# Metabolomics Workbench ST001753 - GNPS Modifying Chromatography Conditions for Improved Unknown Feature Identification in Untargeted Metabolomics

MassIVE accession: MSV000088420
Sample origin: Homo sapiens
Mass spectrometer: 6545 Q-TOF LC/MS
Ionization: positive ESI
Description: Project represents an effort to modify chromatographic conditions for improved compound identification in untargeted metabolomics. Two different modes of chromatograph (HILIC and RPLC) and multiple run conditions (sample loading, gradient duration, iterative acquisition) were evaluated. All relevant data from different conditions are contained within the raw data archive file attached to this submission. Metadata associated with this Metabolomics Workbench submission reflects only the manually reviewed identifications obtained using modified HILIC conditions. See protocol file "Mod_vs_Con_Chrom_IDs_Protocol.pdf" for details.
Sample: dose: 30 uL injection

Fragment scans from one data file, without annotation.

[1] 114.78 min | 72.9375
VS (60-100%):
55.9347, 72.9371
M (5-25%):
45.0338
W (0-5%):
41.0381, 42.0344, 43.0180, 56.0575, 56.9349, 70.0649

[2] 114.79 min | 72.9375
VS (60-100%):
55.9347, 72.9371
M (5-25%):
44.0499, 45.0340
W (0-5%):
43.0187, 44.0125, 44.9969, 56.0504

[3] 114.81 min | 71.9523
VS (60-100%):
71.9520
S (25-60%):
44.0507
M (5-25%):
41.0377, 55.9339
W (0-5%):
44.4076, 55.9563, 56.0497, 57.0578, 70.0677

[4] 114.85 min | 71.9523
VS (60-100%):
71.9519
S (25-60%):
55.9562
M (5-25%):
42.0353
W (0-5%):
44.0491, 44.4591, 53.1751, 55.9338, 56.0490, 57.0572, 70.0633

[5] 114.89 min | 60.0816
VS (60-100%):
44.0500
S (25-60%):
45.0576
M (5-25%):
43.0182, 60.0813

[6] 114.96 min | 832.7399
VS (60-100%):
832.7361
M (5-25%):
46.0661, 278.1267, 495.4432, 519.4276, 609.0325, 735.5629
W (0-5%):
136.1204, 201.8940, 391.2504, 454.0739, 468.7579, 509.4499, 521.4485, 551.4828, 574.4777, 698.8110, 730.4873, 743.9635, 754.0542, 756.7197, 816.6786

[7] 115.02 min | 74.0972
VS (60-100%):
46.0656
S (25-60%):
44.0499
M (5-25%):
74.0967
W (0-5%):
45.0579

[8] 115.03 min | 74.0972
VS (60-100%):
46.0656
S (25-60%):
44.0497
M (5-25%):
74.0965
W (0-5%):
45.0579

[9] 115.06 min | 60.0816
VS (60-100%):
44.0501
S (25-60%):
45.0578
M (5-25%):
43.0178, 60.0813
W (0-5%):
41.0383, 42.0347

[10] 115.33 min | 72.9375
VS (60-100%):
55.9346, 72.9369
M (5-25%):
43.0181, 45.0340
W (0-5%):
41.0394, 43.0542, 46.0651, 57.0580

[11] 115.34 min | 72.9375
VS (60-100%):
55.9344, 72.9368
M (5-25%):
43.0543, 45.0336
W (0-5%):
43.0177, 55.0188, 55.9564, 58.0650

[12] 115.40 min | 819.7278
VS (60-100%):
522.4581
S (25-60%):
519.4388, 520.4435, 521.4547, 546.4579, 547.4697, 548.4756, 550.4870, 576.5081, 602.5209, 819.7254
M (5-25%):
235.2043, 258.2133, 263.2371, 523.4647, 545.4540, 549.4810, 573.4828, 574.4906, 575.5025, 601.5165, 802.6935

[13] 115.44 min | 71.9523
VS (60-100%):
71.9524
S (25-60%):
42.0343
M (5-25%):
41.0380, 44.0500, 55.0542, 55.9569
W (0-5%):
40.1291, 53.9642, 55.9346, 56.0480, 70.0653

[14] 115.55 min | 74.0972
VS (60-100%):
46.0656
S (25-60%):
44.0500, 74.0964
W (0-5%):
45.0577

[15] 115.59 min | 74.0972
VS (60-100%):
46.0654
S (25-60%):
44.0500
M (5-25%):
74.0968
W (0-5%):
45.0574

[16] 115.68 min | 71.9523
VS (60-100%):
71.9521
M (5-25%):
41.0381, 42.0342, 44.0487, 55.9572, 56.0497, 57.0566
W (0-5%):
40.2017, 44.1464, 55.9341

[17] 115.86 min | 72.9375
VS (60-100%):
55.9346, 72.9371
M (5-25%):
41.0396, 45.0340
W (0-5%):
42.0333, 44.9966, 55.0546

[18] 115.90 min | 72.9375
VS (60-100%):
55.9345, 72.9367
M (5-25%):
43.0175, 45.0339
W (0-5%):
44.0493, 44.9973, 46.0656

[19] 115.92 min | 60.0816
VS (60-100%):
44.0500
S (25-60%):
45.0577
M (5-25%):
43.0184, 60.0811
W (0-5%):
45.0288

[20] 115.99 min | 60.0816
VS (60-100%):
44.0500
S (25-60%):
45.0582
M (5-25%):
43.0179, 60.0811

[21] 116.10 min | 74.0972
VS (60-100%):
46.0656
S (25-60%):
44.0501
M (5-25%):
74.0968
W (0-5%):
42.0337, 45.0575

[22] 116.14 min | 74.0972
VS (60-100%):
46.0655
S (25-60%):
44.0500
M (5-25%):
74.0963
W (0-5%):
45.0576

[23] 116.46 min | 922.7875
VS (60-100%):
46.0656
M (5-25%):
922.7780

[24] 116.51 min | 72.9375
VS (60-100%):
55.9348, 72.9373
S (25-60%):
45.0342
W (0-5%):
43.0550

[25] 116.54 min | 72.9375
VS (60-100%):
55.9346, 72.9371
M (5-25%):
41.0389, 45.0342
W (0-5%):
42.0349, 43.0177, 55.9809, 57.0327

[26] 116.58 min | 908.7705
VS (60-100%):
908.7679
M (5-25%):
46.0659, 283.0211, 891.7128
W (0-5%):
86.0967, 109.0740, 121.0528, 159.1158, 263.2341, 282.2426, 304.1779, 309.3028, 360.1751, 575.4972, 578.6754, 597.4758, 631.5582, 648.6240, 679.7581, 763.1635, 832.6953, 891.5838

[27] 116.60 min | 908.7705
VS (60-100%):
908.7658
M (5-25%):
46.0653
W (0-5%):
67.0522, 86.0955, 88.1127, 119.0868, 429.3225, 447.1887, 552.0676, 575.5060, 590.9993, 599.4941, 612.6129, 631.5684, 823.6775, 824.6695, 844.5814, 850.6860, 863.5154, 865.4691, 890.8410, 891.6882

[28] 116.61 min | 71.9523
VS (60-100%):
71.9519
M (5-25%):
42.0342, 44.0494, 55.9341, 57.0570
W (0-5%):
55.9573, 56.0497

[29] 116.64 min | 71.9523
VS (60-100%):
71.9515
M (5-25%):
42.0347, 44.0494, 55.9347, 55.9575, 70.0657
W (0-5%):
40.2920, 43.0538, 44.3891, 55.0534, 57.0575

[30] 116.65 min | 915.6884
VS (60-100%):
915.6825
W (0-5%):
46.0663, 69.0685, 115.0885, 603.5190, 604.5334, 617.5133, 625.6528, 655.5640, 682.9136, 737.8556, 869.0294, 898.7388

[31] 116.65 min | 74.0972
VS (60-100%):
46.0656
M (5-25%):
44.0501, 45.0576, 74.0967

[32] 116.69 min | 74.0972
VS (60-100%):
46.0656
S (25-60%):
44.0499
M (5-25%):
74.0967
W (0-5%):
45.0578

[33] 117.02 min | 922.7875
VS (60-100%):
46.0656
M (5-25%):
922.7820

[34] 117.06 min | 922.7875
VS (60-100%):
46.0657
M (5-25%):
922.7819

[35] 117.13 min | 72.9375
VS (60-100%):
55.9347, 72.9372
S (25-60%):
45.0340
W (0-5%):
41.0394, 42.0102, 43.0192, 56.3699, 56.9661, 58.0405

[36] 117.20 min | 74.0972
VS (60-100%):
46.0655
S (25-60%):
44.0500
M (5-25%):
74.0960
W (0-5%):
45.0575

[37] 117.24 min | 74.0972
VS (60-100%):
46.0656
S (25-60%):
44.0499, 74.0966
M (5-25%):
45.0572
W (0-5%):
56.9347

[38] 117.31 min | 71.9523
VS (60-100%):
71.9515
M (5-25%):
42.0337, 44.0501, 55.9578, 57.0575
W (0-5%):
40.0301, 42.0622, 43.0420, 55.9361, 70.0648

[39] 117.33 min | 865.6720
VS (60-100%):
865.6691
W (0-5%):
67.0555, 95.0865, 143.0858, 319.2218, 384.8323, 554.5139, 577.5155, 591.3998, 593.5162, 605.5431, 645.9726, 684.5374, 693.5447

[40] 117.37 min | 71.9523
VS (60-100%):
71.9521
S (25-60%):
44.0503
M (5-25%):
42.0347, 55.9337, 56.0499, 57.0577
W (0-5%):
40.0155, 40.0544, 40.1013, 40.4856, 55.0535, 57.1759

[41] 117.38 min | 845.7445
VS (60-100%):
548.4747
S (25-60%):
547.4716, 600.5065, 845.7401
M (5-25%):
546.4598, 549.4797, 574.4905, 599.5021, 601.5108, 828.7144
W (0-5%):
95.0856, 109.1008, 261.2208, 263.2367, 264.2390, 285.2420, 337.2737, 545.4568, 550.4904, 573.4857, 810.7018, 829.7194

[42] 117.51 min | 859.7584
VS (60-100%):
859.7565
W (0-5%):
46.0661, 96.0904, 109.0747, 203.1784, 289.2448, 337.2734, 474.3855, 493.3835, 506.3381, 562.4366, 579.5799, 584.5808, 585.5779, 597.6141, 604.2610, 733.9727, 774.6660, 781.7427, 796.0089, 828.6860, 841.8118

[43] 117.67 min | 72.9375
VS (60-100%):
55.9347
S (25-60%):
72.9371
M (5-25%):
45.0337
W (0-5%):
41.0388, 43.0183

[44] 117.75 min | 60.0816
VS (60-100%):
44.0503
M (5-25%):
43.0182, 45.0580, 60.0818
W (0-5%):
42.0347, 43.0294

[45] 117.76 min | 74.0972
VS (60-100%):
46.0656
S (25-60%):
44.0502
M (5-25%):
45.0577, 74.0964
W (0-5%):
56.9347

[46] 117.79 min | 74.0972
VS (60-100%):
46.0656
S (25-60%):
44.0500
M (5-25%):
45.0573, 74.0965

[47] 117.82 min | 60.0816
VS (60-100%):
44.0498
S (25-60%):
45.0574, 60.0812
M (5-25%):
43.0184, 43.0279
W (0-5%):
42.0334

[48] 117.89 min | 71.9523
VS (60-100%):
71.9519
S (25-60%):
44.0496, 55.9570
M (5-25%):
42.0335, 55.9345, 57.0574, 70.0644
W (0-5%):
40.0829, 44.0778, 56.0490, 57.0135, 70.0829

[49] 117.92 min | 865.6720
VS (60-100%):
865.6703
W (0-5%):
181.1558, 559.1285, 583.4160, 593.9918, 601.4241, 601.4489, 605.5499, 621.4857, 637.4780, 655.6542, 792.8818, 830.2561, 833.6570

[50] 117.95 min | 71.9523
VS (60-100%):
71.9519
S (25-60%):
42.0343
M (5-25%):
44.0500, 54.0350, 55.9558
W (0-5%):
40.1728, 40.2912, 55.9335, 56.0480, 58.9564

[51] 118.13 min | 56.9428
VS (60-100%):
55.9347
M (5-25%):
56.0500, 56.9419, 56.9643
W (0-5%):
57.0364, 57.0521

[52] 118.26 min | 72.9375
VS (60-100%):
55.9342, 72.9372
M (5-25%):
41.0393, 43.0547, 45.0339, 58.0417
W (0-5%):
44.0128

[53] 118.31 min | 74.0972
VS (60-100%):
46.0657
S (25-60%):
44.0502
M (5-25%):
74.0963
W (0-5%):
45.0579

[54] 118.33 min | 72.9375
VS (60-100%):
55.9346, 72.9373
M (5-25%):
43.0181, 44.0130, 45.0342

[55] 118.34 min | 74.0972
VS (60-100%):
46.0656
S (25-60%):
44.0503
M (5-25%):
45.0579, 74.0967

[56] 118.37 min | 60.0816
VS (60-100%):
44.0499
M (5-25%):
45.0578, 60.0807
W (0-5%):
43.0179

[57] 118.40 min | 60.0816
VS (60-100%):
44.0501
S (25-60%):
45.0576
M (5-25%):
43.0183, 60.0813
W (0-5%):
43.0296

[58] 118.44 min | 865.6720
VS (60-100%):
865.6672
W (0-5%):
203.2179, 398.2430, 505.3877, 552.5006, 579.4847, 580.2156, 584.5773, 605.5439, 610.4329, 710.4023, 730.6454, 734.9911, 737.5587, 776.9235, 784.6509, 810.4946, 834.6874

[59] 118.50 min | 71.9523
VS (60-100%):
71.9522
S (25-60%):
42.0356, 44.0495, 55.9573
M (5-25%):
55.9340, 57.0569
W (0-5%):
44.0741

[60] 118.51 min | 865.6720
VS (60-100%):
865.6691
W (0-5%):
89.0655, 127.0742, 254.9593, 264.2704, 317.2090, 399.9633, 584.5863, 598.4858, 605.5515, 693.0753, 796.8985, 821.0012

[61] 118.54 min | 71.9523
VS (60-100%):
44.0499, 71.9516
M (5-25%):
41.0383, 42.0335, 55.9568, 56.0490
W (0-5%):
40.0168, 57.0583, 57.8870

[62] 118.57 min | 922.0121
VS (60-100%):
922.0091
M (5-25%):
46.0656
W (0-5%):
45.0456, 789.9920

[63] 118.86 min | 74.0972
VS (60-100%):
46.0656
S (25-60%):
44.0500
M (5-25%):
74.0968
W (0-5%):
42.0335, 45.0577
